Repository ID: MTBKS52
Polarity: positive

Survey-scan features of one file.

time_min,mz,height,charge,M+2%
10.44,366.646,4.4e1,-,-
10.44,568.232,2.6e1,-,-
10.44,734.288,2.5e1,-,-
10.44,716.337,2.5e1,-,-
10.44,839.416,2.2e1,-,-
10.44,229.143,2.1e1,-,-
10.44,461.278,2.0e1,-,-
10.45,722.428,7.7e1,1,19
10.45,1406.640,7.6e1,-,-
10.45,1353.734,7.1e1,1,-
10.45,1381.681,6.5e1,-,-
10.45,709.416,4.7e1,-,-
10.45,703.335,3.7e1,-,-
10.45,1383.704,3.6e1,-,-
10.45,1335.724,3.3e1,-,-
10.45,779.303,2.7e1,-,-
10.45,821.414,2.7e1,-,-
10.45,479.299,2.6e1,-,-
10.45,1033.515,2.3e1,1,-
10.45,572.224,2.2e1,-,-
10.45,244.215,2.1e1,-,-
10.46,243.208,6.8e1,-,-
10.46,1408.661,3.7e1,-,-
10.46,731.777,2.7e1,-,-
10.46,735.293,2.4e1,-,-
10.47,477.279,4.3e1,-,-
10.47,309.207,3.7e1,-,-
10.47,674.307,3.2e1,-,-
10.49,100.508,2.1e1,-,-
10.52,139.985,2.4e1,-,-
10.53,113.964,4.5e1,-,-
10.54,158.964,5.5e1,-,-
10.54,130.966,2.7e1,-,-
10.54,595.277,2.1e1,-,-
10.55,477.281,5.3e1,-,-
10.55,707.330,3.7e1,-,-
10.55,735.269,2.2e1,-,-
10.56,367.643,4.8e1,-,-
10.56,186.961,3.1e1,-,-
10.56,741.267,2.0e1,-,-
10.57,696.381,6.2e1,-,-
10.57,1044.513,5.6e1,-,-
10.57,1042.502,3.4e1,-,-
10.57,309.206,3.2e1,-,-
10.57,1353.739,3.2e1,-,-
10.58,1376.718,7.5e1,1,28
10.58,722.420,4.2e1,-,-
10.58,707.831,2.1e1,-,-
10.59,707.317,5.5e1,-,-
10.59,702.347,5.1e1,-,-
10.59,1406.626,2.5e1,-,-
10.59,674.297,2.4e1,-,-
10.59,730.778,2.1e1,-,-
10.60,521.269,3.6e1,-,-
10.60,733.288,6.3e1,-,-
10.60,336.262,4.1e1,-,-
10.60,779.284,2.3e1,-,-
10.61,158.960,5.7e1,-,-
10.61,627.245,2.4e1,-,-
10.62,595.285,4.1e1,-,-
10.62,617.255,2.7e1,-,-
10.63,186.958,2.9e1,-,-
10.64,229.144,2.1e1,-,-
10.65,677.362,6.5e1,-,-
10.65,577.270,2.7e1,-,-
10.65,1045.520,2.7e1,-,-
10.65,366.141,3.9e1,2,-
10.65,734.297,2.6e1,-,-
10.66,130.969,2.4e1,-,-
10.67,269.169,2.4e1,-,-
10.68,368.139,5.7e1,-,-
10.69,708.399,6.8e1,-,-
10.69,569.243,3.5e1,-,-
10.69,477.277,2.9e1,-,-
10.70,673.296,8.0e1,-,-
10.70,696.392,6.3e1,-,-
10.70,1043.502,6.0e1,2,-
10.70,1407.650,3.3e1,-,-
10.71,519.324,6.9e1,-,-
10.71,733.281,6.6e1,1,-
10.71,702.341,5.2e1,1,-
10.71,678.378,3.5e1,-,-
10.71,141.958,3.1e1,-,-
10.71,716.331,2.3e1,-,-
10.71,703.830,2.2e1,-,-
10.71,263.235,2.0e1,-,-
10.71,707.316,5.8e1,-,-
10.71,722.431,4.8e1,-,-
10.71,1370.754,4.5e1,1,-
10.71,1043.013,4.1e1,-,-
10.71,1406.623,3.0e1,-,-
10.71,728.285,2.9e1,-,-
10.71,735.290,2.6e1,-,-
10.72,702.358,5.8e1,-,-
10.72,355.272,5.4e1,-,-
10.72,1353.719,3.9e1,1,-
10.72,366.646,2.3e1,-,-
10.72,358.152,2.3e1,-,-
10.73,1048.526,2.9e1,-,-
10.74,368.644,2.3e1,-,-
10.78,1048.542,2.2e1,-,-
10.79,477.271,3.6e1,-,-
10.79,130.965,2.7e1,-,-
10.80,158.962,6.9e1,-,-
10.81,186.959,3.7e1,-,-
10.82,184.987,2.3e1,-,-
10.85,113.963,4.8e1,-,-
10.86,1016.533,3.1e1,-,-
10.87,884.482,2.0e1,-,-
10.87,1046.538,5.7e1,-,-
10.87,115.965,2.5e1,-,-
10.91,128.952,3.1e1,-,-
10.91,130.967,2.3e1,-,-
10.92,139.989,3.6e1,-,-
10.94,158.960,5.8e1,-,-
10.94,351.146,2.7e1,-,-
10.94,143.958,2.4e1,-,-
10.95,1016.525,4.3e1,-,-
10.95,113.963,4.1e1,-,-
10.95,141.958,4.1e1,-,-
10.95,143.961,2.0e1,-,-
11.02,1046.548,3.6e1,-,-
11.04,577.273,2.4e1,-,-
11.04,184.985,2.2e1,-,-
11.06,499.323,2.8e1,-,-
11.07,355.286,3.4e1,-,-
11.07,259.205,2.2e1,-,-
11.07,500.297,2.0e1,-,-
11.08,367.148,2.0e1,-,-
11.09,351.142,3.0e1,1,-
11.09,333.143,2.8e1,-,-
11.09,331.131,2.7e1,-,-
11.10,661.380,2.2e1,-,-
11.12,337.270,5.0e1,-,-
11.12,559.171,2.0e1,1,-
11.14,141.957,3.6e1,-,-
11.14,186.959,2.8e1,-,-
11.14,732.309,2.0e1,-,-
11.15,528.237,2.3e1,-,-
11.18,558.167,3.1e1,-,-
11.18,636.193,2.2e1,-,-
11.19,469.237,3.0e1,-,-
11.19,596.300,2.7e1,-,-
11.19,1352.728,2.1e1,-,-
11.20,487.240,5.7e1,-,-
11.20,632.196,3.5e1,-,-
11.20,982.545,2.3e1,-,-
11.20,115.965,2.2e1,-,-
11.20,635.203,5.3e1,-,-
11.20,561.270,4.5e1,-,-
11.20,499.312,3.0e1,-,-
11.20,696.412,2.8e1,1,-
11.22,701.364,8.9e1,1,-
11.22,263.236,2.7e1,-,-
11.24,527.234,7.5e1,1,-
11.24,355.283,4.6e1,-,-
11.25,337.270,9.1e1,-,-
11.25,542.309,4.9e1,-,-
11.25,488.248,2.2e1,-,-
11.26,505.251,8.7e1,-,-
11.26,633.190,6.8e1,-,-
11.26,498.305,4.8e1,-,-
11.26,539.301,4.6e1,-,-
11.26,632.194,4.8e1,-,-
11.26,619.249,2.1e1,-,-
11.28,596.309,4.2e1,-,-
11.28,562.266,3.0e1,-,-
11.28,1147.515,2.0e1,-,-
11.28,186.953,2.0e1,-,-
11.30,141.962,2.9e1,-,-
11.31,243.209,3.8e1,-,-
11.31,634.191,3.6e1,-,-
11.31,602.252,3.1e1,-,-
11.32,498.314,5.9e1,-,-
11.32,533.352,2.8e1,-,-
11.33,337.268,8.3e1,1,-
11.33,636.199,4.4e1,-,-
11.33,139.988,3.0e1,-,-
11.33,553.266,2.5e1,-,-
11.33,540.303,2.0e1,-,-
11.34,569.237,3.8e1,-,-
11.34,279.229,2.4e1,-,-
11.34,572.248,2.1e1,-,-
11.35,511.252,5.0e1,1,-
11.35,596.303,4.2e1,-,-
11.36,696.411,2.6e1,-,-
11.36,1057.635,2.4e1,-,-
11.37,571.236,2.6e1,-,-
11.37,263.232,3.3e1,-,-
11.37,617.236,2.4e1,-,-
11.38,632.185,5.2e1,-,-
11.38,561.375,2.5e1,-,-
11.38,603.240,2.3e1,-,-
11.38,507.262,2.3e1,-,-
11.38,617.227,2.1e1,-,-
11.39,542.310,6.9e1,-,-
11.39,452.237,3.8e1,-,-
11.39,603.254,2.2e1,-,-
11.40,562.279,3.3e1,-,-
11.40,412.204,2.5e1,-,-
11.41,633.198,8.7e1,-,-
11.41,637.194,6.8e1,-,-
11.41,533.348,3.3e1,-,-
11.42,1149.502,2.5e1,-,-
11.42,702.357,2.3e1,-,-
11.42,573.235,2.1e1,-,-
11.42,638.186,2.3e1,-,-
11.43,561.273,8.8e1,-,-
11.43,527.240,2.5e1,-,-
11.44,141.957,2.3e1,-,-
11.45,489.257,2.3e1,-,-
11.46,569.231,5.5e1,-,-
11.46,529.254,4.1e1,-,-
11.46,480.299,3.9e1,-,-
11.47,355.279,6.4e1,-,-
11.47,243.210,4.6e1,-,-
11.47,545.269,3.6e1,-,-
11.47,571.242,3.5e1,-,-
11.47,617.239,3.2e1,-,-
11.47,263.234,2.9e1,-,-
11.47,293.208,2.6e1,-,-
11.47,1054.595,2.4e1,-,-
11.48,543.274,8.6e1,2,-
11.48,511.254,7.2e1,-,-
11.48,544.268,5.8e1,-,-
11.48,431.188,5.0e1,-,-
11.48,992.598,4.7e1,1,-
11.48,469.222,3.6e1,-,-
11.48,570.228,3.3e1,-,-
11.48,800.425,3.0e1,-,-
11.48,542.289,7.5e1,-,-
11.48,568.228,7.0e1,-,-
11.48,553.271,3.8e1,-,-
11.48,1082.522,3.2e1,-,-
11.48,702.377,3.0e1,-,-
11.48,286.119,2.7e1,-,-
11.48,800.436,2.5e1,2,-
11.49,275.200,4.9e1,-,-
11.49,293.212,2.4e1,-,-
11.51,507.272,3.6e1,-,-
11.51,460.274,2.7e1,-,-
11.52,143.960,2.3e1,-,-
11.53,601.256,2.1e1,-,-
11.55,469.230,4.2e1,-,-
11.55,527.223,2.8e1,-,-
11.55,311.030,2.4e1,-,-
11.56,333.243,5.0e1,-,-
11.56,533.354,3.2e1,-,-
11.56,387.245,2.3e1,-,-
11.58,505.232,2.8e1,-,-
11.58,610.246,2.2e1,-,-
11.59,539.300,6.9e1,-,-
11.59,570.237,2.5e1,-,-
11.59,511.243,5.5e1,-,-
11.59,480.294,5.3e1,-,-
11.59,529.246,5.0e1,-,-
11.59,333.238,5.0e1,1,-
11.59,527.236,3.1e1,-,-
11.59,184.986,2.4e1,-,-
11.59,406.261,2.3e1,-,-
11.60,487.242,7.3e1,1,-
11.61,423.270,6.9e1,-,-
11.61,542.301,6.6e1,-,-
11.61,338.270,2.8e1,-,-
11.61,412.205,2.1e1,-,-
11.62,336.259,5.8e1,-,-
11.62,471.219,5.2e1,-,-
11.63,511.250,5.9e1,-,-
11.63,533.344,5.2e1,-,-
11.63,507.270,4.4e1,1,-
11.63,141.959,3.2e1,-,-
11.64,139.988,3.7e1,-,-
11.64,452.235,2.6e1,-,-
11.64,560.375,8.7e1,1,-
11.65,313.271,2.4e1,-,-
11.66,677.363,4.3e1,-,-
11.68,262.222,3.4e1,-,-
11.68,269.167,2.0e1,-,-
11.70,568.230,5.8e1,-,-
11.70,515.314,4.4e1,-,-
11.70,571.230,4.3e1,-,-
11.70,387.253,2.7e1,-,-
11.70,610.241,2.3e1,-,-
11.70,546.364,7.6e1,-,-
11.70,544.267,3.9e1,-,-
11.70,617.234,2.3e1,-,-
11.70,286.123,2.3e1,-,-
11.70,309.206,2.1e1,-,-
11.71,569.238,5.8e1,-,-
11.71,580.287,4.8e1,-,-
11.71,553.280,3.2e1,-,-
11.71,424.266,2.6e1,-,-
11.72,598.301,3.2e1,-,-
11.72,431.186,3.0e1,-,-
11.72,620.280,2.7e1,-,-
11.73,184.986,2.1e1,-,-
11.75,454.285,2.1e1,-,-
11.75,678.375,2.4e1,-,-
11.78,597.294,9.1e1,-,-
11.78,619.281,6.5e1,-,-
11.78,677.375,4.7e1,-,-
11.78,313.274,2.7e1,-,-
11.79,597.301,8.6e1,-,-
11.80,154.982,2.2e1,-,-
11.81,139.988,3.9e1,-,-
11.81,620.282,2.5e1,-,-
11.82,184.981,2.7e1,-,-
11.84,579.281,4.5e1,-,-
11.84,143.959,2.4e1,-,-
11.86,113.964,3.8e1,-,-
11.87,522.280,7.1e1,1,-
11.89,478.286,2.0e1,-,-
11.90,110.017,3.2e1,-,-
11.90,471.232,2.4e1,-,-
11.91,454.298,2.5e1,-,-
11.91,128.951,2.1e1,-,-
11.91,415.218,2.6e1,-,-
11.91,909.477,2.2e1,-,-
11.92,545.383,3.5e1,-,-
11.94,545.372,3.5e1,-,-
11.95,140.996,2.2e1,-,-
11.96,261.218,3.4e1,-,-
11.97,141.984,2.1e1,-,-
11.97,415.224,4.0e1,-,-
11.97,115.962,2.3e1,-,-
11.99,489.269,2.8e1,-,-
11.99,331.282,2.3e1,-,-
12.02,128.953,2.4e1,-,-
12.02,433.232,9.0e1,1,-
12.02,677.364,5.1e1,-,-
12.02,261.226,3.1e1,-,-
12.02,445.310,2.1e1,-,-
12.03,703.384,4.3e1,-,-
12.03,143.954,2.4e1,-,-
12.04,380.335,2.5e1,-,-
12.08,139.990,4.5e1,-,-
12.12,703.395,3.9e1,-,-
12.12,401.285,3.7e1,-,-
12.13,113.966,2.9e1,-,-
12.13,677.370,4.8e1,-,-
12.14,518.310,3.6e1,-,-
12.15,456.283,2.5e1,-,-
12.16,445.312,3.2e1,-,-
12.16,337.276,2.3e1,-,-
12.16,113.014,2.1e1,-,-
12.18,436.280,3.6e1,-,-
12.19,140.994,2.1e1,-,-
12.19,480.309,3.4e1,-,-
12.19,141.958,3.2e1,-,-
12.20,143.961,2.4e1,-,-
12.22,456.301,2.6e1,-,-
12.23,498.341,6.4e1,-,-
12.23,140.997,2.2e1,-,-
12.24,523.347,7.3e1,1,-
12.24,158.962,4.0e1,-,-
12.24,262.144,2.1e1,-,-
12.27,579.289,5.1e1,1,-
12.27,182.969,2.2e1,-,-
12.28,523.355,7.4e1,-,-
12.28,518.317,3.8e1,-,-
12.28,433.224,2.8e1,-,-
12.29,513.299,3.2e1,-,-
12.30,335.253,5.2e1,-,-
12.30,553.293,2.4e1,-,-
12.32,141.955,3.1e1,-,-
12.32,337.269,2.6e1,-,-
12.32,415.223,2.6e1,-,-
12.33,184.986,3.3e1,-,-
12.35,277.215,2.5e1,-,-
12.35,186.977,2.4e1,-,-
12.35,703.383,4.7e1,-,-
12.36,415.213,2.4e1,-,-
12.36,112.517,2.0e1,-,-
12.37,480.305,3.4e1,-,-
12.38,115.964,2.8e1,-,-
12.38,261.218,2.1e1,-,-
12.40,433.231,3.1e1,-,-
12.40,140.991,2.4e1,-,-
12.41,357.296,2.5e1,-,-
12.43,143.960,3.7e1,-,-
12.43,141.960,3.7e1,-,-
12.45,539.320,2.1e1,-,-
12.45,145.952,2.0e1,-,-
12.46,703.392,4.7e1,1,-
12.46,480.307,5.9e1,1,-
12.49,184.985,4.3e1,-,-
12.49,110.017,3.3e1,-,-
12.51,523.354,6.7e1,-,-
12.51,140.995,2.5e1,-,-
12.52,141.956,2.9e1,-,-
12.52,143.957,3.5e1,-,-
12.52,113.964,3.0e1,-,-
12.53,703.409,2.9e1,-,-
12.57,112.515,2.2e1,-,-
12.57,355.279,2.1e1,1,-
12.59,335.259,2.3e1,-,-
12.62,149.023,3.7e1,-,-
12.62,143.961,3.3e1,-,-
12.63,115.966,2.4e1,-,-
12.70,141.985,2.6e1,-,-
